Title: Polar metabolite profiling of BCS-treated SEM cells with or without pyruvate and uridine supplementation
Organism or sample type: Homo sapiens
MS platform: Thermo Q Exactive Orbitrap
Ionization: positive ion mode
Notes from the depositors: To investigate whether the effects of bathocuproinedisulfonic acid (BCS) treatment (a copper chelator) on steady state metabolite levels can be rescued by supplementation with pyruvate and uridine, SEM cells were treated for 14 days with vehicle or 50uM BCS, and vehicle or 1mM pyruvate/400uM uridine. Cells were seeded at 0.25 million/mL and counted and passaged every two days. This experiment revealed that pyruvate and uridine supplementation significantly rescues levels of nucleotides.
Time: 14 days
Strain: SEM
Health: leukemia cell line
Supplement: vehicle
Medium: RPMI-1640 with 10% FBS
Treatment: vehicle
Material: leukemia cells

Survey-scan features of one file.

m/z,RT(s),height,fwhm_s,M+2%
164.084,526,1.0e6,19,-
114.055,526,7.0e5,13,-
132.065,527,7.9e7,13,1
133.068,527,4.9e6,13,-
86.060,527,1.9e6,13,5
132.075,529,2.4e7,7,3
355.066,529,9.8e5,13,-
280.091,532,7.6e5,9,-
441.160,533,2.8e7,9,3
189.196,533,1.4e6,25,-
258.109,536,1.3e8,10,1
165.087,536,2.1e7,10,-
156.076,536,1.1e7,12,-
104.107,536,8.8e6,15,-
90.055,536,8.7e6,12,-
94.062,536,3.8e6,10,-
129.066,536,1.1e6,12,-
230.026,536,1.0e6,9,-
442.126,536,7.5e5,6,-
333.084,537,4.3e7,35,4
336.088,537,6.6e6,35,5
232.042,537,3.5e6,7,-
130.049,537,3.3e6,4,-
143.056,537,1.7e6,7,-
666.128,537,9.0e5,9,-
192.050,539,6.8e6,13,-
174.039,539,3.9e6,13,-
337.029,539,3.4e6,16,9
120.065,539,1.7e6,18,-
210.060,539,1.6e6,18,-
319.018,539,1.1e6,15,12
204.043,539,6.1e5,19,-
126.022,540,2.3e7,12,5
368.080,540,2.7e6,18,-
367.003,540,2.0e6,10,-
394.076,540,1.7e6,18,-
373.035,540,1.1e6,18,-
166.071,540,7.9e5,16,-
233.076,540,6.0e5,25,-
199.021,542,6.5e6,29,1
251.036,542,1.9e6,10,-
148.003,542,7.6e5,13,-
177.039,543,4.0e7,16,1
141.018,543,9.3e6,16,1
129.018,543,5.7e6,6,-
378.081,543,4.2e6,29,-
95.012,543,3.9e6,15,-
360.059,543,3.2e6,28,-
113.023,543,8.7e5,13,-
159.028,543,8.5e5,13,-
323.093,543,7.6e5,16,-
85.028,543,6.7e5,15,-
111.007,543,6.6e5,15,-
361.055,545,1.3e7,28,4
110.027,545,4.8e6,10,4
194.065,545,4.1e6,16,-
131.053,545,4.0e6,6,-
486.070,545,8.1e5,16,-
338.340,545,5.9e5,15,-
237.005,546,1.2e6,24,-
255.016,546,1.2e6,24,-
170.057,548,3.9e7,12,1
348.068,548,6.4e6,10,-
72.080,548,7.0e5,12,-
130.043,549,1.2e6,10,-
377.085,549,1.1e6,29,-
147.069,549,8.8e5,15,-
430.062,549,5.7e5,19,-
110.027,551,2.9e6,6,-
133.060,551,2.8e6,6,-
414.004,551,6.5e5,16,-
379.085,551,5.9e5,29,-
130.049,554,3.0e8,12,1
147.076,554,2.4e8,12,1
84.044,554,1.3e7,10,-
171.076,554,4.6e6,13,-
101.071,554,3.8e6,10,-
148.073,554,1.7e6,12,-
131.047,554,1.2e6,12,-
116.034,555,1.3e6,4,-
332.560,555,9.6e5,10,-
284.028,555,9.3e5,18,-
664.112,557,8.7e6,10,6
375.038,557,8.7e5,29,-
848.123,557,8.4e5,9,-
123.055,558,7.1e5,12,-
133.055,558,6.7e5,9,-
133.065,558,6.5e5,9,-
87.055,560,1.1e7,10,1
74.023,560,1.5e6,10,-
90.055,560,1.4e6,4,-
189.196,560,7.8e5,10,-
133.060,561,1.4e8,9,1
134.064,561,6.1e6,7,-
116.034,561,5.9e6,9,-
88.039,561,1.3e6,10,-
134.057,561,1.1e6,9,-
155.042,561,6.0e5,12,-
493.109,562,2.3e6,10,6
383.037,564,8.3e6,34,3
90.055,564,3.0e6,7,-
382.040,564,1.9e6,34,-
399.010,564,1.2e6,12,-
191.066,564,1.2e6,10,-
276.997,564,1.1e6,31,-
743.084,564,6.2e5,24,-
224.076,565,1.3e6,9,-
190.070,565,9.1e5,9,-
265.111,565,6.3e5,28,-
162.076,567,5.5e6,12,-
106.050,567,4.0e6,4,-
180.086,567,1.7e6,13,-
144.065,567,7.7e5,12,-
104.070,568,6.5e6,10,-
74.096,568,2.0e6,31,-
87.044,568,1.2e6,9,-
86.060,568,1.2e6,10,-
110.057,568,9.3e5,15,-
361.181,568,6.2e5,12,-
84.044,571,5.7e6,6,-
102.055,571,4.3e6,6,-
252.107,574,9.7e5,10,-
148.053,574,8.9e5,12,-
76.039,574,6.9e5,16,-
171.076,576,1.8e6,7,-
148.060,577,1.9e8,10,1
130.049,577,9.4e7,12,1
84.044,577,1.2e7,9,-
154.074,577,5.6e6,12,-
74.096,577,2.0e6,22,-
355.066,577,1.7e6,15,4
136.063,577,1.6e6,10,-
149.057,577,7.8e5,10,-
170.042,577,7.3e5,9,-
238.044,577,6.6e5,7,-
102.055,579,9.4e6,9,-
216.062,579,2.5e6,9,-
131.033,579,8.7e5,12,-
278.086,579,7.1e5,9,-
340.025,582,6.3e5,6,-
399.142,583,7.2e6,16,3
159.076,583,9.1e5,13,-
130.159,583,6.3e5,143,-
206.055,585,2.8e6,13,-
176.103,585,1.0e6,13,-
156.042,585,8.6e5,15,-
86.096,585,5.7e5,9,-
339.106,586,2.7e6,10,-
427.103,586,2.1e6,10,-
114.091,586,1.5e6,77,-
389.119,586,1.1e6,9,-
98.984,586,8.4e5,7,-
184.073,588,4.5e8,16,1
367.137,588,5.9e7,9,2
124.999,588,2.2e6,9,-
185.070,588,1.5e6,16,-
139.055,588,7.7e5,12,-
134.044,589,1.6e6,12,-
189.196,589,1.2e6,72,-
395.158,589,6.6e5,12,-
242.125,589,6.5e5,10,-
131.117,591,2.9e6,18,-
184.062,591,1.2e6,13,-
262.050,592,8.9e6,22,-
124.999,592,1.7e6,12,-
688.127,594,3.7e6,12,11
184.081,594,2.2e6,15,-
147.076,595,1.0e6,6,-
184.085,595,7.7e5,18,-
691.130,595,6.2e5,12,-
505.068,597,4.0e7,13,8
508.070,597,6.8e6,12,8
74.096,598,1.9e6,6,-
527.050,598,1.1e6,13,13
173.020,600,1.1e6,10,-
166.070,606,1.3e7,7,1
250.091,606,5.9e5,12,-
205.081,607,5.9e5,10,-
428.034,609,4.5e6,13,2
192.050,609,1.5e6,15,-
210.060,610,2.2e6,13,-
233.026,610,1.1e6,12,-
245.112,610,7.6e5,13,-
608.086,613,3.5e6,11,5
204.086,613,2.6e6,11,-
138.055,613,1.0e6,12,-
630.065,613,7.9e5,12,-
136.061,615,6.5e5,56,-
148.060,616,8.3e6,8,-
165.087,616,7.1e6,6,1
130.050,616,4.0e6,8,-
74.096,616,2.3e6,474,-
278.086,616,1.8e6,6,-
147.076,616,1.2e6,6,-
277.102,616,9.4e5,6,-
321.091,616,9.2e5,6,-
231.097,616,7.7e5,17,-
295.112,616,6.7e5,6,-
156.076,638,9.7e5,37,4
263.123,639,4.4e6,11,2
203.052,641,3.9e6,9,-
244.078,641,1.1e6,9,-
223.074,642,1.3e6,11,-
88.075,656,6.2e5,480,-
231.010,657,2.1e6,9,-
226.055,659,6.3e5,9,-
210.060,659,5.8e5,11,-
212.095,662,5.5e6,24,4
737.988,663,8.4e5,14,21
508.001,665,1.1e7,15,3
529.970,665,3.5e6,15,16
570.995,665,1.6e6,15,15
136.061,665,1.5e6,9,-
584.085,665,9.2e5,12,5
405.007,667,1.7e6,14,3
422.034,667,7.2e5,12,-
136.061,670,1.6e6,38,-
291.129,670,1.0e6,11,-
134.044,674,1.2e6,11,-
177.050,676,1.6e6,11,-
199.032,677,1.4e6,11,-
305.096,685,2.7e6,11,2
327.078,685,1.9e6,11,2
350.154,685,8.1e5,11,-
148.060,685,6.9e5,14,-
277.102,686,7.3e5,11,-
242.641,696,6.5e5,15,-
484.974,725,1.6e6,15,4
502.001,725,1.1e6,15,3
506.942,725,7.1e5,17,17
215.016,734,5.9e5,9,-
483.989,743,8.4e5,17,3
306.092,749,6.8e5,11,-
133.097,752,2.5e6,15,-
116.070,752,1.3e6,15,2
130.086,819,1.0e6,15,-
147.112,819,9.3e5,15,-
155.127,821,4.3e6,15,-
137.103,821,2.0e6,15,-
322.075,822,8.3e6,11,2
344.056,822,5.4e6,11,2
360.031,822,9.1e5,9,7
665.124,822,8.9e5,9,7
304.065,822,8.2e5,11,-
367.132,822,7.4e5,9,-
175.118,845,3.8e7,22,-
185.127,851,1.6e7,23,-
184.123,851,7.6e5,23,-
128.953,1050,9.6e5,39,-
168.945,1074,3.3e7,31,-
130.957,1074,2.0e6,13,-
212.935,1074,1.7e6,29,-
813.768,1074,7.7e5,21,-
128.914,1074,6.6e5,15,-
488.840,1074,6.0e5,23,-
402.880,1075,1.1e7,26,-
592.800,1075,6.3e6,23,-
614.804,1075,5.5e6,23,-
235.920,1075,2.4e6,28,-
128.948,1075,1.9e6,13,-
603.817,1075,1.1e6,18,-
656.797,1075,1.1e6,19,-
128.946,1075,1.0e6,12,-
897.750,1075,5.9e5,19,-
424.862,1077,1.2e7,25,-
570.843,1077,5.4e6,23,-
252.927,1077,3.1e6,29,-
738.806,1077,2.7e6,22,5
341.883,1077,1.8e6,26,-
276.913,1077,1.3e6,26,-
634.814,1077,1.3e6,20,-
581.834,1077,1.1e6,22,-
780.794,1077,1.1e6,20,-
802.777,1077,9.6e5,18,-
811.796,1077,9.2e5,18,-
727.814,1077,8.6e5,20,-
729.787,1077,8.4e5,19,-
864.775,1077,8.3e5,20,-
853.784,1077,6.9e5,20,-
959.748,1077,6.3e5,22,-
234.907,1077,5.8e5,29,-
976.659,1077,5.8e5,20,-
128.953,1078,2.8e8,31,-
552.810,1078,1.6e7,23,-
658.769,1078,7.3e6,22,-
314.901,1078,6.5e6,26,-
486.862,1078,5.4e6,26,-
676.802,1078,4.8e6,22,3
654.824,1078,4.8e6,22,4
698.785,1078,4.3e6,23,-
764.729,1078,3.3e6,20,-
632.841,1078,3.0e6,22,5
526.882,1078,2.6e6,25,-
548.864,1078,2.6e6,26,5
716.823,1078,2.4e6,23,-
826.733,1078,1.9e6,20,-
844.764,1078,1.5e6,22,-
990.751,1078,1.4e6,19,-
711.749,1078,1.4e6,18,-
800.804,1078,1.4e6,20,-
696.812,1078,1.3e6,22,-
707.804,1078,1.3e6,18,-
884.785,1078,1.2e6,22,-
950.729,1078,1.2e6,20,-
718.796,1078,1.1e6,19,-
342.884,1078,1.1e6,25,-
625.781,1078,1.1e6,19,-
932.698,1078,1.1e6,20,-
685.821,1078,1.1e6,19,-
848.710,1078,1.0e6,20,-
910.716,1078,1.0e6,16,-
968.767,1078,9.8e5,20,-
791.785,1078,9.7e5,20,-
499.825,1078,9.3e5,19,-
769.802,1078,9.2e5,18,-
550.837,1078,9.0e5,19,-
886.757,1078,8.9e5,22,-
645.806,1078,8.6e5,20,-
612.832,1078,8.5e5,23,-
948.756,1078,8.3e5,12,-
643.833,1078,8.3e5,19,-
561.825,1078,8.0e5,15,-
594.800,1078,8.0e5,19,-
740.779,1078,7.8e5,22,-
870.693,1078,7.6e5,19,-
610.859,1078,7.3e5,22,-
274.935,1078,6.7e5,28,-
731.745,1078,5.8e5,18,-
234.917,1080,9.7e7,28,-
380.872,1080,3.5e7,25,2
446.844,1080,2.7e7,23,3
486.836,1080,1.6e7,23,-
318.898,1080,1.5e7,28,2
208.938,1080,8.2e6,28,-
530.827,1080,6.8e6,23,3
508.844,1080,6.7e6,23,4
296.916,1080,6.3e6,29,-
592.826,1080,5.9e6,23,-
636.787,1080,5.7e6,23,5
464.880,1080,5.1e6,26,-
782.766,1080,2.9e6,20,-
698.758,1080,2.7e6,20,-
354.893,1080,2.7e6,25,-
906.769,1080,2.4e6,20,-
822.787,1080,2.4e6,19,-
804.751,1080,2.4e6,22,-
928.752,1080,1.9e6,22,-
358.890,1080,1.7e6,23,-
605.789,1080,1.4e6,22,-
236.921,1080,1.2e6,31,-
875.767,1080,1.2e6,15,-
833.779,1080,1.2e6,18,-
623.823,1080,1.2e6,18,-
667.789,1080,9.5e5,18,-
678.761,1080,9.3e5,19,-
866.749,1080,7.6e5,20,-
771.775,1080,7.4e5,19,-
601.844,1080,7.3e5,12,-
466.839,1080,6.9e5,23,-
709.776,1080,6.8e5,18,-
274.909,1081,8.9e7,28,-
340.880,1081,5.2e7,26,-
720.768,1081,3.2e6,22,-
128.957,1081,1.9e6,25,-
742.751,1081,1.9e6,22,8
749.792,1081,1.1e6,20,-
917.760,1081,7.2e5,20,-
420.865,1083,3.5e6,23,4
954.675,1083,1.5e6,19,-
541.818,1083,1.4e6,20,-
665.816,1083,1.4e6,19,-
687.793,1083,9.7e5,20,-
855.756,1083,8.0e5,18,-
519.838,1083,7.3e5,20,-
939.743,1083,7.2e5,13,-
583.807,1083,6.9e5,22,-
694.839,1083,6.8e5,22,-
128.915,1083,6.8e5,15,-
128.958,1084,2.3e6,28,-
760.783,1084,2.0e6,22,-
234.929,1084,6.9e5,28,-
128.948,1088,1.8e6,16,-
128.991,1088,5.9e5,22,-
396.845,1100,9.4e5,12,6
250.891,1102,3.9e6,11,7
290.883,1102,2.9e6,11,6
356.854,1102,1.4e6,11,8
462.818,1102,6.9e5,9,-
144.927,1103,1.7e7,15,6
184.919,1103,2.0e6,12,-
160.901,1105,6.6e6,5,-
162.899,1105,9.3e5,5,-
372.827,1105,6.2e5,9,-
266.865,1106,2.0e6,12,14
306.856,1106,1.1e6,14,-
94.929,1108,2.0e6,6,-
78.955,1108,1.8e6,18,-
200.893,1108,1.2e6,12,-
322.830,1110,7.1e5,12,-
160.901,1111,1.3e7,14,14
282.838,1111,1.5e6,14,22
216.867,1113,7.2e5,17,-
176.875,1116,8.5e6,19,21
94.929,1116,3.4e6,16,-
298.812,1116,1.1e6,19,-
144.927,1133,1.1e6,9,-
128.953,1142,2.1e6,9,-
144.927,1142,2.0e6,17,-
118.086,1142,1.4e6,89,-
128.953,1159,1.6e6,39,-
212.095,1178,1.3e6,101,-
74.096,1188,1.6e6,122,-
